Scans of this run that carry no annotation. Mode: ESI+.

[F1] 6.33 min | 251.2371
55.019/39 57.071/28
67.055/43 69.070/100
81.070/64 83.086/60
93.070/29 95.086/80
109.101/28 153.127/53

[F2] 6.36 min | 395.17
57.071/4 69.070/3
81.070/4 95.086/4
98.097/100 107.086/3
121.101/4 182.154/16
189.006/5 311.117/51

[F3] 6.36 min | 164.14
72.938/17 89.940/1
90.948/6 99.948/2
107.086/1 113.964/59
115.943/1 131.974/14
133.953/2 164.143/100

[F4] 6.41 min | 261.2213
67.055/60 81.070/80
93.070/76 95.086/87
107.086/64 109.101/55
121.101/89 135.117/70
243.210/93 261.221/100

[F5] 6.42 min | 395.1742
81.070/4 98.097/100
167.036/5 174.990/7
182.154/16 185.010/4
187.026/7 201.042/5
213.042/5 311.117/50

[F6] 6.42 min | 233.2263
67.055/56 79.055/24
81.070/64 93.070/40
95.086/60 107.086/32
121.101/100 135.117/75
149.132/22 233.226/24

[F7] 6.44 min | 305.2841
69.070/54 81.070/77
95.086/100 107.086/51
109.101/69 121.101/47
123.117/44 147.117/49
161.133/44 287.273/43

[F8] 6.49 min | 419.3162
55.055/77 67.055/62
81.070/77 83.086/77
93.070/75 97.101/93
107.086/96 121.101/72
133.101/79 135.117/100

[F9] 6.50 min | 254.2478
57.071/60 69.070/92
71.086/39 81.070/47
83.086/100 95.086/36
97.101/77 100.076/31
114.091/31 135.117/34

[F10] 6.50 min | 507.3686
55.055/34 67.055/71
69.070/22 81.070/75
83.086/47 95.086/67
97.101/100 107.086/31
109.101/31 125.096/82

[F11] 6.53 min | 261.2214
79.055/55 81.070/74
93.070/100 95.086/65
107.086/88 121.101/94
135.117/75 149.132/57
243.211/52 261.221/61

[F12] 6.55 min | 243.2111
121.102/24 131.086/25
133.101/25 145.101/26
147.117/30 159.117/23
161.133/44 173.133/32
187.148/25 243.211/100

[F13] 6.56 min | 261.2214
67.055/51 79.055/54
81.070/79 93.070/100
95.086/66 107.086/78
121.101/77 135.117/60
149.132/52 261.221/47

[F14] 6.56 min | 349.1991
67.055/11 69.070/10
81.070/37 93.070/28
95.086/27 107.086/13
109.101/12 121.101/11
145.101/10 349.198/100

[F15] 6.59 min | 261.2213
79.055/48 81.070/85
93.070/100 95.086/70
107.086/82 121.101/83
135.117/71 149.132/62
243.211/58 261.221/70

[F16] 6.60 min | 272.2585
55.055/36 57.071/49
69.071/100 71.086/34
81.070/27 83.086/87
95.086/21 97.102/68
100.076/20 111.117/21

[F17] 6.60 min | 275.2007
81.070/45 91.055/43
93.070/38 105.070/76
107.086/38 119.086/85
133.101/92 145.101/39
147.117/62 275.200/100

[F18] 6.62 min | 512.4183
87.045/2 89.060/100
95.086/2 133.086/36
175.149/3 177.112/3
189.164/4 217.160/2
372.233/4 387.257/3

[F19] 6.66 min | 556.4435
60.056/2 71.086/1
81.071/2 87.045/4
89.060/100 95.086/4
107.086/2 128.118/2
133.086/33 177.113/1

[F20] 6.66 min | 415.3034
57.071/96 71.086/90
81.034/30 81.070/51
83.086/35 85.102/57
95.086/100 97.029/58
97.102/29 109.101/56

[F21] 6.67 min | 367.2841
67.055/72 69.034/26
69.070/37 81.070/100
83.086/22 93.070/30
95.086/93 109.101/55
121.101/24 123.117/25

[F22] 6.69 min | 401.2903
57.071/100 71.086/88
81.070/42 85.102/64
95.086/74 97.029/99
99.045/43 109.101/38
283.264/34 311.295/33

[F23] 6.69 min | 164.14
72.938/18 90.948/7
99.948/2 107.085/2
113.964/65 115.943/2
131.974/17 133.953/2
140.984/2 164.143/100

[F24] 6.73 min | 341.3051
57.034/30 57.071/100
69.070/21 71.086/76
81.070/29 83.086/17
85.102/45 95.086/40
97.102/18 109.101/19

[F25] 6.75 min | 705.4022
64.015/12 67.055/1
81.070/1 95.086/2
121.065/1 347.094/6
409.255/2 543.350/95
544.353/8 705.400/100

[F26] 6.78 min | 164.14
63.904/4 72.938/18
90.948/7 99.948/2
113.964/67 115.943/2
131.974/17 140.984/2
154.990/2 164.143/100

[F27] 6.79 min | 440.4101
60.045/100 67.055/15
69.070/16 81.070/46
95.086/57 109.101/28
123.117/26 137.132/42
186.185/35 280.263/16

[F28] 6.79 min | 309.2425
71.086/100 79.055/44
81.070/58 93.070/71
95.086/45 99.081/60
107.086/44 121.101/47
135.117/47 179.143/77

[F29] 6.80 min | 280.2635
67.055/70 69.071/35
81.070/100 83.086/35
93.070/18 95.086/91
97.102/19 109.101/43
121.101/18 123.117/21

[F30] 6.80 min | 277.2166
67.055/29 69.071/20
79.055/52 81.070/42
93.070/100 95.086/31
107.086/68 121.101/63
135.117/56 149.133/27

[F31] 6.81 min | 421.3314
55.055/50 67.055/81
81.070/100 93.070/48
95.086/90 97.102/67
107.086/68 109.102/53
121.101/58 261.221/50

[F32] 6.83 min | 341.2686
57.070/12 67.055/17
69.071/15 81.070/23
83.086/14 93.070/15
95.086/23 107.086/16
121.101/16 341.266/100

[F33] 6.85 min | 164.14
72.938/17 90.948/7
99.948/2 107.086/2
113.964/64 115.943/2
131.974/16 133.954/2
140.985/2 164.143/100

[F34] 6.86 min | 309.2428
67.055/74 69.071/57
79.055/52 81.034/50
81.070/90 93.070/75
95.050/61 95.086/51
107.086/64 151.112/100

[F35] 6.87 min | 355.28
67.055/58 69.071/54
81.070/95 83.086/50
95.086/100 97.102/38
109.102/67 121.102/47
123.117/36 355.283/55

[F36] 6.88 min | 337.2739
55.055/29 57.034/30
67.055/68 69.070/53
81.070/100 83.086/37
93.070/24 95.086/95
109.101/54 123.117/24

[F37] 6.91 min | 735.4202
253.080/4 441.237/15
457.232/100 458.236/9
471.212/3 499.243/3
513.261/5 514.267/6
679.357/9 735.420/42

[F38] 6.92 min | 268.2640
55.055/34 57.071/61
69.071/93 71.086/35
81.070/44 83.086/100
95.086/43 97.102/91
111.117/36 135.117/34

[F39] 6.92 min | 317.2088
56.965/37 57.070/23
60.045/19 69.070/33
93.070/19 95.086/30
98.062/16 149.132/21
279.127/16 317.209/100

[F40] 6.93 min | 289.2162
81.071/49 91.055/47
93.071/41 95.086/49
105.070/94 119.086/100
133.102/87 147.117/84
161.133/41 289.216/65

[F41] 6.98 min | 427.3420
57.071/75 69.070/74
71.086/65 81.070/79
83.086/81 95.086/100
97.102/57 109.101/49
121.101/55 135.117/50

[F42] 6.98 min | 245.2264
81.070/54 93.070/46
95.086/60 121.101/67
133.101/70 147.117/53
161.132/88 163.148/44
175.148/51 245.226/100

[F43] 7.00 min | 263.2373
67.055/71 69.071/21
81.071/96 93.070/20
95.086/100 109.102/57
121.102/21 123.117/25
245.227/23 263.237/23

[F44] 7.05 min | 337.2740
55.055/27 57.034/29
67.055/58 69.070/43
81.070/94 83.086/35
95.086/100 97.102/22
109.101/54 123.117/27

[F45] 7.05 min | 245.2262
81.070/57 93.070/48
95.086/64 121.101/71
133.101/77 147.117/50
161.132/89 163.148/46
175.148/52 245.226/100

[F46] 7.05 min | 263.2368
67.055/66 69.070/20
81.070/100 83.086/18
93.070/21 95.086/94
109.101/55 121.101/23
123.117/25 263.237/19

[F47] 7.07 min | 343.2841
57.071/100 67.055/26
69.034/22 69.070/22
71.086/73 81.070/41
83.086/32 85.102/44
95.086/57 109.101/33

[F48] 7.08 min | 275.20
95.086/29 107.086/52
109.101/29 119.086/23
121.101/78 133.101/24
159.117/26 173.133/34
229.195/100 275.200/41

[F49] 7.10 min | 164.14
72.938/21 90.948/9
99.948/2 113.964/81
115.943/2 131.974/21
133.954/2 135.044/2
140.985/2 164.143/100

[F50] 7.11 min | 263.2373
67.055/80 69.071/24
81.070/100 83.086/23
93.070/24 95.086/86
107.086/20 109.102/50
121.101/26 123.117/24

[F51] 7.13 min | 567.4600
57.071/2 81.070/2
83.086/2 95.086/2
121.065/28 122.068/3
138.091/5 165.091/100
166.094/16 205.123/3

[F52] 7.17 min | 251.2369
67.055/54 69.070/100
81.070/85 83.086/77
91.058/38 93.070/37
95.086/85 97.101/56
121.101/70 135.117/55

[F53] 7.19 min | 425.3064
69.071/100 81.071/16
83.086/32 95.086/24
107.086/44 121.101/16
147.117/18 161.133/35
189.091/34 203.107/26

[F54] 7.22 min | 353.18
131.000/38 143.000/27
145.016/26 153.021/26
157.016/25 167.037/52
174.990/89 185.011/28
189.006/100 213.042/31

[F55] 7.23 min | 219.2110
81.070/69 93.070/70
95.086/64 107.086/75
109.101/34 121.101/100
135.117/100 149.132/73
163.148/43 219.211/67

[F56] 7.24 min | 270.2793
57.071/88 71.086/100
81.070/2 95.086/4
102.091/1 116.985/4
158.154/99 159.158/6
247.048/3 270.279/96

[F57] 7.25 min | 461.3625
57.071/40 69.070/61
81.070/81 83.086/59
95.086/100 109.101/68
123.117/37 137.059/48
139.075/60 177.091/62

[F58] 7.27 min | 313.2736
57.034/31 57.071/100
67.055/14 69.070/19
71.086/71 81.070/27
83.086/20 85.102/44
95.086/35 109.101/19

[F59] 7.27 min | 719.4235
81.070/1 94.027/1
95.086/1 163.048/1
301.177/1 370.199/8
411.363/2 441.236/18
442.239/2 719.424/100

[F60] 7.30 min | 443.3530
57.071/48 69.071/78
81.070/62 83.086/50
95.086/77 109.101/58
165.091/88 177.091/100
275.164/47 317.247/74

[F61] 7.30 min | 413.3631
55.055/44 57.034/32
57.071/100 69.071/99
71.086/61 81.070/48
83.086/85 85.102/33
95.086/51 97.102/69

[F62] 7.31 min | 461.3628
57.071/38 69.070/51
81.070/79 83.086/56
95.086/100 109.101/61
139.075/55 165.055/38
165.091/40 177.091/71

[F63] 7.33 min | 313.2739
57.034/32 57.071/100
67.055/16 69.071/18
71.086/73 81.071/24
83.086/21 85.102/40
95.086/37 109.102/17

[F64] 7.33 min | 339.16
159.011/26 171.011/22
172.991/36 176.986/60
187.006/46 189.006/20
191.001/100 201.022/21
205.017/23 227.037/21

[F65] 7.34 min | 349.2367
95.086/8 195.100/26
209.116/17 235.131/100
249.148/30 250.151/4
303.694/4 326.317/4
331.190/7 349.237/86

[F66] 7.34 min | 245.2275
81.071/54 95.086/67
105.071/38 119.086/58
121.102/52 133.102/82
147.118/68 161.133/66
175.149/48 245.228/100

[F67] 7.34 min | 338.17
157.017/25 167.037/22
169.017/24 170.996/37
174.991/62 185.012/45
189.006/100 191.001/27
203.022/24 225.043/21

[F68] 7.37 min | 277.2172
67.055/35 79.055/49
81.071/41 93.070/100
95.086/32 107.086/65
121.102/58 135.117/61
149.133/29 277.217/21

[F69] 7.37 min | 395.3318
57.071/17 69.071/100
70.074/10 81.070/11
83.086/28 95.086/9
98.097/10 109.101/7
213.164/7 251.180/8

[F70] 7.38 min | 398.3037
57.071/48 69.071/100
71.086/40 81.071/81
83.086/59 95.086/79
109.102/56 135.117/42
147.117/88 161.133/51

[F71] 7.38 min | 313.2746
57.034/29 57.071/100
67.055/13 69.071/17
71.086/70 81.071/22
83.086/19 85.102/42
95.086/34 109.102/17

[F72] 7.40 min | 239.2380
55.055/16 57.071/100
67.055/32 69.071/20
71.086/62 81.071/38
83.086/21 85.102/27
95.086/57 109.102/18

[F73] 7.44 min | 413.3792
69.071/55 81.070/72
95.086/80 105.070/42
109.102/50 133.101/49
159.117/100 161.132/46
173.133/50 395.368/50

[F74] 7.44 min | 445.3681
57.071/21 64.010/17
69.071/48 81.070/20
83.086/28 95.086/22
97.102/19 165.091/100
181.050/16 205.123/15

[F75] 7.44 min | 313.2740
57.034/26 57.071/100
67.055/13 69.071/17
71.086/71 81.070/20
83.086/20 85.102/44
95.086/34 109.102/14

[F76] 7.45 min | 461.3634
57.071/60 69.071/99
81.070/100 83.086/75
95.086/100 109.102/82
137.060/62 139.075/68
165.091/49 177.091/76

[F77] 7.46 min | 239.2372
55.055/21 57.071/100
67.055/34 69.071/24
71.086/57 81.070/43
83.086/23 85.102/28
95.086/69 109.101/23

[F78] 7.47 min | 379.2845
55.055/18 67.055/76
69.070/26 79.055/18
81.070/100 83.086/18
93.070/26 95.086/92
109.101/41 123.117/18

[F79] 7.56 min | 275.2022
93.071/23 95.086/30
107.086/53 109.102/31
121.102/100 133.102/23
159.118/27 173.133/34
229.196/84 275.202/39

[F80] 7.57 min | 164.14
63.917/2 72.938/19
90.948/7 99.949/2
113.964/73 115.943/2
131.975/18 133.954/2
135.105/2 164.144/100

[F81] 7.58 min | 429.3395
55.055/13 57.071/19
69.071/62 81.071/18
83.086/29 95.086/19
97.102/18 151.076/20
165.091/19 167.071/100

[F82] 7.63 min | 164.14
63.912/2 72.938/18
90.948/7 99.948/2
113.964/70 131.974/17
133.954/2 140.984/2
154.990/2 164.144/100

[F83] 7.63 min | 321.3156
55.055/44 57.071/45
67.055/40 69.071/100
81.070/73 83.086/87
95.086/85 97.102/75
109.102/52 121.101/37

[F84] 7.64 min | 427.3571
69.071/77 81.071/44
83.086/49 95.086/42
97.102/28 109.102/26
133.102/26 161.133/28
165.091/100 409.348/34

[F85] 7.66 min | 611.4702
67.055/75 69.071/48
81.070/100 93.071/57
95.086/93 107.086/55
109.102/44 131.086/51
145.101/46 159.117/44

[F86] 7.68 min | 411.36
69.071/100 81.070/50
83.086/51 95.086/51
109.102/38 147.117/32
159.117/32 161.133/39
285.181/35 393.353/31

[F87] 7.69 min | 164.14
72.938/19 90.948/8
99.948/2 113.964/71
115.943/2 131.974/18
133.954/2 137.096/1
154.990/2 164.143/100

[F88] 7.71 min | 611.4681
67.055/81 69.071/52
81.070/100 93.070/59
95.086/95 107.086/50
109.101/48 119.086/45
131.086/49 145.101/56

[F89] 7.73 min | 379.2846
93.070/19 105.070/5
107.086/41 121.065/12
133.101/53 135.117/21
161.096/55 179.107/100
180.110/5 197.117/4

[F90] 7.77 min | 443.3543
57.071/55 69.071/51
71.086/54 81.070/46
83.086/41 95.086/52
109.102/40 149.060/32
165.091/88 317.248/100

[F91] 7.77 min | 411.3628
69.071/9 71.086/9
81.070/75 95.086/17
107.050/16 107.086/8
109.102/9 135.117/8
157.101/11 411.363/100

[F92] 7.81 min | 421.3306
55.055/52 67.055/81
81.070/100 93.070/43
95.086/71 97.101/70
107.086/56 109.101/56
121.101/52 261.221/47

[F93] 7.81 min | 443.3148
55.055/47 57.071/61
69.071/94 81.071/74
83.086/88 95.086/98
109.102/73 121.102/50
123.118/42 165.091/100

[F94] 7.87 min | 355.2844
57.071/100 67.055/21
69.071/17 71.086/75
81.070/35 83.086/25
85.102/51 95.086/57
109.102/31 355.281/25

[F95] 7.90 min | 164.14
72.938/22 89.940/1
90.948/8 99.948/2
113.964/83 115.943/2
131.974/19 133.954/2
154.990/2 164.144/100

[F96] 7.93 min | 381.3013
55.055/45 67.055/61
69.071/100 81.071/87
83.086/79 95.086/85
97.102/51 109.102/45
121.102/48 135.117/39

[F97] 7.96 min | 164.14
64.080/2 72.938/19
90.948/6 99.949/2
113.964/70 115.943/2
131.975/15 135.104/2
154.990/2 164.144/100

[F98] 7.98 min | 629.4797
67.055/67 71.086/73
79.055/45 81.070/100
93.070/82 95.086/78
99.081/52 107.086/54
121.102/51 135.117/48

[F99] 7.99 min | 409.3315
57.071/100 69.071/33
71.086/90 81.071/28
83.086/36 85.102/48
95.086/46 151.076/39
165.091/31 177.091/39

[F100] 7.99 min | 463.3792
57.071/42 69.071/41
71.086/28 83.086/32
97.102/23 137.060/29
139.076/50 165.055/23
177.091/100 445.369/30

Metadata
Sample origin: Euphorbiaceae
Acquired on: Q-Exactive Plus
Preparation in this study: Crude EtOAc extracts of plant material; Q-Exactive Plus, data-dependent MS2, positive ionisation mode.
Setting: New Caledonia
Method: Q-Exactive Plus, ddMS2, positive mode
Material: plant crude extract
Extract: ethyl acetate
Title: New Caledonian Euphorbiaceae part1
Keywords: euphorbiaceae, new-caledonia
